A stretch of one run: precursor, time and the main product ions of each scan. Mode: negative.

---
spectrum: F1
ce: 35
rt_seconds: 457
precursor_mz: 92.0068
masses: [63.7172,55.7338,51.9051,50.0998]
heights: [100,95,89,91]

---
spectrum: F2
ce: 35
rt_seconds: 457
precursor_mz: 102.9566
masses: [84.2249,74.9610,73.9255,72.1450,70.7445,51.0105]
heights: [100,84,85,86,85,84]

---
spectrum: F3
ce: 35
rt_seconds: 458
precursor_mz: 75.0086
masses: [75.0083,64.4262]
heights: [100,38]

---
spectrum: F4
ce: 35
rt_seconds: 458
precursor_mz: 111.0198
masses: [111.0196,97.1584,92.6085,87.9597,85.5314,81.8262,79.9568,71.6947,65.2054,63.2009,56.8115,55.6368,55.3246]
heights: [100,76,72,69,63,61,66,66,66,64,63,60,53]

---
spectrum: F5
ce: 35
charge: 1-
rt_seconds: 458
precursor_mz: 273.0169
masses: [195.0132,192.9913,169.0078,163.8500,158.9512,150.0039,149.9901,149.9835,144.8686,99.8932,88.0538,73.0209,61.9879]
heights: [34,33,88,36,42,44,42,42,34,37,29,39,100]

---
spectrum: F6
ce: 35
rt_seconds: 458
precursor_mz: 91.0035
masses: [76.1771,74.9424,58.8195,58.2139,55.8391,55.2301,54.6973,52.6486]
heights: [89,77,72,75,100,77,69,75]

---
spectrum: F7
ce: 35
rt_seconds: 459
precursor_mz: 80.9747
masses: [69.5849,67.8908,53.4478,52.4977]
heights: [89,90,89,100]

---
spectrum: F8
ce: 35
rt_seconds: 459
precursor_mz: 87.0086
masses: [69.9794,51.9158]
heights: [99,100]

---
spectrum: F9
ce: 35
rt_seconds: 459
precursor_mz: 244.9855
masses: [180.9891,79.9284,71.0991,68.9954,61.9879,58.9448]
heights: [100,6,6,14,10,6]

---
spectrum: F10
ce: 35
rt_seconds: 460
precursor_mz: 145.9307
masses: [114.8691,88.9767,64.9864,61.9880]
heights: [20,25,18,100]

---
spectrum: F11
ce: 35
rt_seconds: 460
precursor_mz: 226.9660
masses: [222.2024,162.9985,158.9778,142.9922,130.9832,122.1601,102.9883,92.9954,69.0327]
heights: [12,38,43,100,85,13,45,78,13]

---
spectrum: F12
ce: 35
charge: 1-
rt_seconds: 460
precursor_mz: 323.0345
masses: [317.8547,279.9944,277.8611,265.0459,245.2199,195.1636,184.1578,178.0324,150.0028,149.9888,130.0602,129.9756,119.9464,113.0138,102.9562,100.0038,93.9683,81.9320,61.9879]
heights: [24,25,23,26,30,26,25,55,37,32,24,28,95,26,42,28,26,24,100]

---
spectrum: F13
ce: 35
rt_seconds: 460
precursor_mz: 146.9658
masses: [61.9881]
heights: [100]

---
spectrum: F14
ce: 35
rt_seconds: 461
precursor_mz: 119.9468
masses: [112.7383,107.4391,101.2213,81.1866,77.3476,66.2682,62.2967,61.9881,61.3051]
heights: [5,5,5,5,5,5,5,100,5]

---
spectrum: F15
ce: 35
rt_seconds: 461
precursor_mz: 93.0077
masses: [65.0412,63.2690]
heights: [94,100]

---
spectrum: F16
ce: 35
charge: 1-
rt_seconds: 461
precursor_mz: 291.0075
masses: [246.3103,246.2957,221.2171,207.0049,186.9982,166.9922,116.9953,106.8762,99.0501,81.8953,61.9880,54.9079]
heights: [14,14,15,23,100,85,59,14,15,13,33,16]

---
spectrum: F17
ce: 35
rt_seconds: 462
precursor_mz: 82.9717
masses: [68.9010,62.1018,55.8865]
heights: [96,88,100]

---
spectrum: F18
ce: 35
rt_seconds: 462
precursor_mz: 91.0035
masses: [84.3984,61.3175,60.1482,51.8263]
heights: [91,82,81,100]

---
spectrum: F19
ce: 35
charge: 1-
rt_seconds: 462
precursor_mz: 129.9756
masses: [61.9881]
heights: [100]

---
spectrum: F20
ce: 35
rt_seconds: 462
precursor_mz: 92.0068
masses: [66.1901,58.7451,58.6055,54.9598,52.0695]
heights: [100,84,97,88,85]

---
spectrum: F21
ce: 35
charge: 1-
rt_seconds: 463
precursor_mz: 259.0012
masses: [206.2245,195.0040,191.9464,174.9984,168.0148,154.9922,146.9604,146.9381,102.9486,61.9879]
heights: [10,14,15,75,11,100,11,38,61,31]

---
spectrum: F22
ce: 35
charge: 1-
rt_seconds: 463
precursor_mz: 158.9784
masses: [130.9833,102.9885,74.0641,68.9954,60.9648,58.0854,57.9308]
heights: [75,100,10,20,9,9,9]

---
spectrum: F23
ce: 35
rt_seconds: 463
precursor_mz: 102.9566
masses: [97.6481,89.6621,74.1855,70.0011,69.7577]
heights: [91,80,88,88,100]

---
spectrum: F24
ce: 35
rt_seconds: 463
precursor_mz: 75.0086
masses: [75.0085,61.3776]
heights: [100,18]

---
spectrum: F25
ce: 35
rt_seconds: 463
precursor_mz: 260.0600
masses: [203.8655,191.9460,167.1033,163.9509,102.9330,89.0062,87.9984,61.9880]
heights: [17,65,16,17,43,36,52,100]

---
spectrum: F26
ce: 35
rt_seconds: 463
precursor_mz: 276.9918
masses: [261.8239,192.9891,182.9838,180.9127,146.9868,117.9142,64.9528,61.9881]
heights: [7,100,7,7,7,7,7,11]

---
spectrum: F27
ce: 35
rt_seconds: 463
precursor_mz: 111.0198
masses: [111.0196,99.1084,98.0351,70.0518]
heights: [100,67,61,66]

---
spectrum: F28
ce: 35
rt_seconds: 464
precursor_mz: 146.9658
masses: [61.9881]
heights: [100]

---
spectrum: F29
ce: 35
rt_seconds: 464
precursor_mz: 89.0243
masses: [89.0241,81.8748,65.6441,59.7956,55.4129,53.6538]
heights: [100,18,20,17,18,17]

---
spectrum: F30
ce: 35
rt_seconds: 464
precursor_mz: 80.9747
masses: [76.2209,61.2705,56.2931]
heights: [100,87,96]

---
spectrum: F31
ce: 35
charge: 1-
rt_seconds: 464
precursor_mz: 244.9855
masses: [195.5845,184.2413,180.9891,140.6592,117.4418,102.8116,68.9954,61.9880,60.4347,50.6749]
heights: [4,4,100,4,4,4,11,9,4,4]

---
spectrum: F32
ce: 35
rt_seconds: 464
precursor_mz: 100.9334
masses: [88.1812,77.3465,76.9139,59.5597,58.0405,56.2380,55.9242]
heights: [95,88,93,94,97,100,91]

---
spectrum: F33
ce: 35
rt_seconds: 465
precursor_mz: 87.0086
masses: [65.8599,62.0709,60.3124,59.9305,58.1344,56.7077,53.9080]
heights: [88,78,84,79,80,87,100]

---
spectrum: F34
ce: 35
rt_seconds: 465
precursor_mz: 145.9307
masses: [88.2524,84.6230,80.3915,67.6762,61.9882,59.5773,50.1476]
heights: [19,19,18,20,100,18,21]

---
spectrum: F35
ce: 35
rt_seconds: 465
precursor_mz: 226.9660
masses: [162.9983,158.9781,142.9976,142.9922,130.9833,102.9882,92.9954,86.9934,52.9322]
heights: [23,35,12,66,100,35,56,16,12]

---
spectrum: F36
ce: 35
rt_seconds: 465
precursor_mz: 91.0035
masses: [85.7415,70.2098,70.1660,69.4955,68.2892,64.9638,62.5444,59.6984,55.2376,51.4438]
heights: [80,79,100,87,84,94,80,87,88,80]

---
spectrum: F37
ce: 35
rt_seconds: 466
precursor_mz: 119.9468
masses: [113.0725,97.4520,82.4313,80.2308,77.3096,76.5291,71.1805,61.9881,61.7577]
heights: [6,5,5,5,6,5,6,100,5]

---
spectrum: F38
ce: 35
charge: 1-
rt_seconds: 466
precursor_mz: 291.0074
masses: [207.0047,186.9985,166.9923,116.9953,75.0312,69.9702,63.8920,61.9880,59.9173,54.9102]
heights: [29,100,58,33,8,7,11,17,9,7]

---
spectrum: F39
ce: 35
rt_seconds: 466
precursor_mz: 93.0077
masses: [50.2841]
heights: [100]

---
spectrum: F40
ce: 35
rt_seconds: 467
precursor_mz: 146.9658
masses: [61.9881]
heights: [100]

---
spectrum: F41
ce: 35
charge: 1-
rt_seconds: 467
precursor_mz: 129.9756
masses: [61.9881]
heights: [100]

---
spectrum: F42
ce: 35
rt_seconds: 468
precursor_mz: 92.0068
masses: [66.7590,65.1754,62.3081,55.2720,53.9268,51.3127]
heights: [86,86,82,100,71,85]

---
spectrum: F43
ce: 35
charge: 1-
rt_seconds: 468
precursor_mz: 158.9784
masses: [130.9832,115.1266,113.1435,102.9884,86.9935,68.9953]
heights: [57,8,8,100,12,10]

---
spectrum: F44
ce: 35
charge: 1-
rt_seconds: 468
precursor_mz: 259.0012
masses: [195.0045,174.9987,169.9418,165.1354,154.9923,151.0202,149.1967,146.9380,102.9486,61.9879]
heights: [15,85,10,12,100,11,11,34,54,42]

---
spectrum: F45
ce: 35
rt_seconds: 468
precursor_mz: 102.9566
masses: [75.5163,51.6903,51.0388]
heights: [99,100,100]

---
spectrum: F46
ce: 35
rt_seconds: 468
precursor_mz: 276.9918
masses: [208.9362,192.9891,149.8987,142.9931,127.9598,61.9880]
heights: [6,100,4,4,6,11]

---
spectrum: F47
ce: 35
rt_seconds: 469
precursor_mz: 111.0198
masses: [111.0196,92.8817,51.0021]
heights: [100,65,53]

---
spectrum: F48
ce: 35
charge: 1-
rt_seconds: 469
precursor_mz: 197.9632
masses: [61.9881]
heights: [100]

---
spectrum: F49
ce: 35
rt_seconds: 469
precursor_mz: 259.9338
masses: [238.7502,218.1712,191.9461,174.9989,163.9509,154.9920,150.0061,149.9993,149.9792,149.9727,123.9805,102.9329,87.9187,61.9881,56.9212]
heights: [13,12,33,31,15,21,15,20,16,13,13,13,11,100,13]

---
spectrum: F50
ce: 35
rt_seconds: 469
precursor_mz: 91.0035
masses: [58.0284,57.0151,52.9977,50.9132]
heights: [83,75,90,100]

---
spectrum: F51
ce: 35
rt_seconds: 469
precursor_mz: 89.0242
masses: [89.0241,72.0841,68.0180,53.0783,50.9888]
heights: [100,16,16,17,17]

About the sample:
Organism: Vibrio cholerae
Acquired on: Thermo Fusion Orbitrap
Sample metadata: strain: N16961 background; method: rp neg; material: bacterial cells; factor: mutanat; sample source: Bacterial origin
Data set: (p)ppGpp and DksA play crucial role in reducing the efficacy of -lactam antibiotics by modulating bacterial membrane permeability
